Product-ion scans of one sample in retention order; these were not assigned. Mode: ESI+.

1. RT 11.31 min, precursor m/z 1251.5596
822.2724   1000
1251.5575   706
750.2137   701
885.4847   525
804.2609   417
732.2043   407
768.2247   392
786.2501   388
791.2397   273
823.2751   242
903.4978   197
821.2759   164
751.2177   153
492.2206   146
845.2864   143
840.2830   140
886.4833   133
474.2115   129
412.2832   125
214.1071   123
394.2720   110
749.2151   101
863.3007   99
805.2651   96
787.2599   93
733.2087   87
792.2428   81
322.2169   79

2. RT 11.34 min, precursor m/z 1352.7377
1352.7308   1000
687.4388   634
688.4426   485
686.4355   451
935.4807   323
484.2132   213
412.1562   209
236.0887   186
380.2192   183
936.4858   179
689.4468   171
685.4312   130
905.4354   114
502.2244   99
525.2380   93
923.4449   91
841.4410   82
524.2076   76
413.1591   73
485.2194   70
434.2695   66
163.0243   65
609.2975   62
906.4406   62
702.2953   59
507.2063   58
697.3184   56
727.4653   54

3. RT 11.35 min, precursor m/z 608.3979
495.2646   1000
439.2019   687
496.2680   540
383.1395   537
551.3273   388
327.0769   334
440.2053   302
552.3308   247
57.0701   202
384.1429   177
608.3942   103
328.0806   78
194.1172   63
453.3058   47
497.2710   44
481.3000   41
114.0548   31
157.0968   22
553.3331   20

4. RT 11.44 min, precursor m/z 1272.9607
610.5145   1000
611.5175   171
685.4320   171
686.4349   43

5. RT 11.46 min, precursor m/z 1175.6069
1175.6058   1000
966.4985   973
232.0939   525
912.4913   455
484.2130   389
412.1558   351
236.0888   310
935.4802   302
176.0314   290
934.4741   289
380.2184   289
967.5016   270
502.2236   265
841.4404   247
525.2415   200
524.2050   157
891.4542   145
430.1664   144
769.3826   140
697.3109   130
501.2166   121
434.2651   119
479.1456   119
913.4942   113
869.4725   98
863.4230   89
163.0236   82
621.2589   80

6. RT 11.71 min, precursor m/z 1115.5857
896.4961   1000
1115.5830   534
825.4470   526
609.2975   372
412.1556   334
897.4998   327
484.2134   229
596.2526   202
650.3231   190
465.1312   175
502.2243   169
826.4506   162
839.4233   133
525.2401   129
853.4680   117
483.2072   116
468.2208   113
652.3152   108
607.2416   108
440.1888   101
878.4861   97
637.2878   96
485.2220   95
499.2023   84
663.3072   81
703.3021   80
442.2043   80
467.2124   73

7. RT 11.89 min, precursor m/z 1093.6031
465.1302   1000
896.4986   954
680.3083   848
878.4862   835
609.2594   792
412.1569   558
467.2116   483
438.1417   407
448.1291   365
484.2127   360
483.2066   351
662.2991   342
664.3132   320
607.2446   301
499.1999   294
637.2883   289
825.4418   260
823.4354   259
468.2224   257
879.4868   247
895.7372   240
364.0710   229
466.2017   216
897.4987   192
663.3051   188
652.3195   187
681.3151   185
469.2311   185

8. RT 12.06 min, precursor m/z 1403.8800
1403.8804   1000
845.4093   191
1123.6346   177
843.3940   95
509.1461   56
567.1874   50
1124.6359   50
347.0936   47
521.3068   34
846.4119   32
519.2913   32
844.3980   28
799.5303   22
527.1570   16
365.1042   15
1079.7676   14
683.3578   13
681.3420   11
525.1418   9
97.0268   8
1122.6251   7
510.1484   7
337.2726   6
405.1369   6
568.1901   6
335.2570   5
520.2971   5

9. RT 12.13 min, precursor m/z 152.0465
111.0199   1000
115.9637   742
78.9988   530
91.0085   404
69.9934   324
88.0042   257
112.0175   250
117.9591   188
79.9965   142
138.9797   101
70.9911   83
98.9610   76
89.0020   56
139.9877   45
140.9749   25

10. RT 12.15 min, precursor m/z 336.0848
229.9590   1000
313.0688   425
336.0846   397
238.9956   297
295.0579   224
233.9904   144
257.0062   120
290.8757   110
272.8651   99
232.8699   91
187.9850   88
211.0011   87
280.0221   83
290.0529   80
271.8693   61
295.8812   58
314.0691   55
289.8791   55
215.9796   54
313.8919   52
169.9739   48
230.9625   43
81.0697   37
254.0315   36
197.9679   36
291.0518   36
84.9594   32
206.8908   32

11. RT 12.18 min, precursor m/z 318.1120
272.0801   1000
295.0958   400
290.0907   314
254.0689   127
318.1122   111
277.0853   85
313.1066   60
273.0837   57
60.0445   40
236.0576   39
229.0741   32
296.0991   32
291.0929   23
272.8555   21

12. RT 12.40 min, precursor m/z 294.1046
257.0805   1000
275.0911   337
258.0838   295
229.0857   248
276.0942   104
201.0904   87
230.0887   68
239.0697   67
213.0910   66
231.1019   61
242.8901   52
159.9686   48
113.9635   46
211.0751   44
253.8797   42
259.0953   41
69.0336   39
197.0594   36
231.0315   35
203.1065   35
215.0696   34
198.0663   34
81.0698   33
288.0527   33
141.9586   32
95.0853   30
247.0965   30
131.9741   30

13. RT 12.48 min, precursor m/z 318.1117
272.8543   1000
272.0800   994
254.8436   466
253.8803   464
244.8593   444
276.8967   424
290.0906   308
197.8906   213
215.9015   207
295.0957   188
267.8961   170
295.8702   167
254.0688   139
235.8698   109
294.9101   108
214.8943   97
266.9130   94
225.8858   90
241.8804   83
198.8539   71
278.0486   65
226.8484   63
277.8601   63
314.8178   62
308.8076   62
273.0833   52
295.8975   42
276.8712   37

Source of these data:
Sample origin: Alternaria
Instrument: Q Exactive
Material: fungal culture extract
Time: 3 weeks
Extract: ethyl acetate
Method: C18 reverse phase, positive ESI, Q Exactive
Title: Chemical and Genetic Fungal Diversity
Repository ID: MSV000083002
